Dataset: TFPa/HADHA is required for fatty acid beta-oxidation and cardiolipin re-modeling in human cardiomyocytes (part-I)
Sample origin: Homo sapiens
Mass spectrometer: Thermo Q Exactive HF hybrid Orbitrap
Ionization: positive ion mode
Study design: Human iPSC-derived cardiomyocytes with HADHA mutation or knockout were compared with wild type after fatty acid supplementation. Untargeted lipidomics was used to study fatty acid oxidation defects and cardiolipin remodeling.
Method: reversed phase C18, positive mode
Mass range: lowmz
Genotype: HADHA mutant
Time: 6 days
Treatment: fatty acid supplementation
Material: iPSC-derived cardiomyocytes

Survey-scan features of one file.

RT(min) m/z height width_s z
6.29 820.6199 4.4e5 5 1
6.29 415.2116 1.8e5 6 -
6.29 846.6341 1.7e5 3 -
6.30 464.3734 3.0e5 9 -
6.30 317.1148 2.9e5 8 -
6.30 657.4854 2.4e5 4 1
6.30 211.1935 1.9e5 5 -
6.30 779.5747 1.8e5 3 -
6.31 641.5114 2.3e6 4 1
6.31 156.1131 1.4e6 47 -
6.31 794.6033 1.2e6 5 1
6.31 757.5905 7.0e5 7 1
6.31 664.5892 5.0e5 5 1
6.31 437.3454 4.1e5 9 -
6.31 130.1647 2.1e5 7 -
6.31 663.5670 1.8e5 3 -
6.32 214.0740 4.0e5 8 -
6.32 214.1087 2.2e5 10 -
6.32 226.2166 2.0e5 23 -
6.32 778.5687 4.7e5 7 -
6.32 187.0574 3.9e5 27 -
6.32 665.5113 2.1e5 5 -
6.32 213.2303 1.7e5 2 -
6.33 796.5823 6.5e5 4 1
6.33 751.6305 4.3e5 4 -
6.33 493.4080 2.8e5 8 -
6.33 868.6691 1.8e5 5 -
6.34 323.1964 3.3e5 8 -
6.35 770.6031 2.2e6 4 1
6.35 142.0038 2.1e5 4 -
6.35 196.1591 1.9e5 8 -
6.36 214.0686 1.6e5 5 -
6.37 802.5719 2.0e6 5 1
6.37 187.1520 1.8e5 4 -
6.37 131.1560 1.7e5 3 -
6.37 210.1584 1.6e5 4 -
6.38 862.6294 1.7e6 4 1
6.38 866.6632 1.2e6 10 1
6.38 1156.7686 1.0e6 4 1
6.38 1134.7874 4.5e5 3 1
6.38 224.2008 2.2e5 11 -
6.38 188.6404 1.6e5 4 -
6.39 1130.7522 4.1e5 4 1
6.41 638.6556 2.3e6 4 1
6.41 141.3924 7.4e5 4 -
6.41 310.3125 3.1e5 4 -
6.41 163.1690 2.3e5 4 -
6.41 609.6041 2.0e6 4 -
6.41 1130.1257 2.0e6 4 1
6.41 1152.1082 1.5e6 4 1
6.41 141.3888 1.2e6 4 -
6.41 624.6416 9.3e5 4 1
6.41 798.5390 6.7e5 5 1
6.41 623.6196 5.3e5 3 1
6.41 603.5221 5.2e5 4 1
6.41 141.6396 4.5e5 4 -
6.41 768.5898 4.1e5 3 -
6.41 282.2806 3.6e5 5 -
6.41 163.1647 3.6e5 4 -
6.41 680.7027 3.6e5 4 -
6.41 141.6432 2.9e5 5 -
6.41 1108.7710 2.0e5 2 -
6.41 694.7179 1.8e5 2 -
6.41 190.0498 1.8e5 3 -
6.42 641.5114 1.1e6 4 1
6.42 796.6194 4.3e5 6 1
6.42 750.5587 2.7e5 6 -
6.42 856.4979 1.6e5 4 -
6.43 304.2105 2.2e5 4 -
6.44 130.1639 1.9e5 7 -
6.44 537.3946 1.7e5 2 -
6.44 188.0547 4.5e5 25 -
6.44 214.0740 3.2e5 8 -
6.44 196.1591 1.8e5 10 -
6.45 279.1523 4.9e5 8 -
6.46 216.9227 2.2e5 4 -
6.46 664.5852 1.7e5 3 -
6.46 726.5410 1.1e6 4 1
6.46 748.5230 4.2e5 4 1
6.46 166.0975 3.7e5 25 -
6.46 211.1935 2.0e5 3 -
6.47 413.2661 1.6e6 6 1
6.47 436.3419 1.4e6 7 1
6.47 352.2482 7.2e5 7 -
6.47 667.5272 6.7e5 3 1
6.47 317.1148 4.1e5 7 -
6.47 323.1965 3.9e5 5 -
6.47 491.4430 2.5e5 3 -
6.47 279.1770 2.2e5 5 -
6.47 226.9514 2.1e5 5 -
6.47 225.2093 1.9e5 6 -
6.47 734.5691 1.6e5 3 -
6.48 662.5719 6.3e5 4 1
6.48 381.2829 5.2e5 19 -
6.48 152.0473 3.0e5 7 -
6.48 464.3733 2.8e5 4 1
6.48 435.3217 2.4e5 14 1
6.49 774.5385 7.4e5 3 1
6.49 994.7167 4.5e5 3 1
6.49 371.2403 3.5e5 5 -
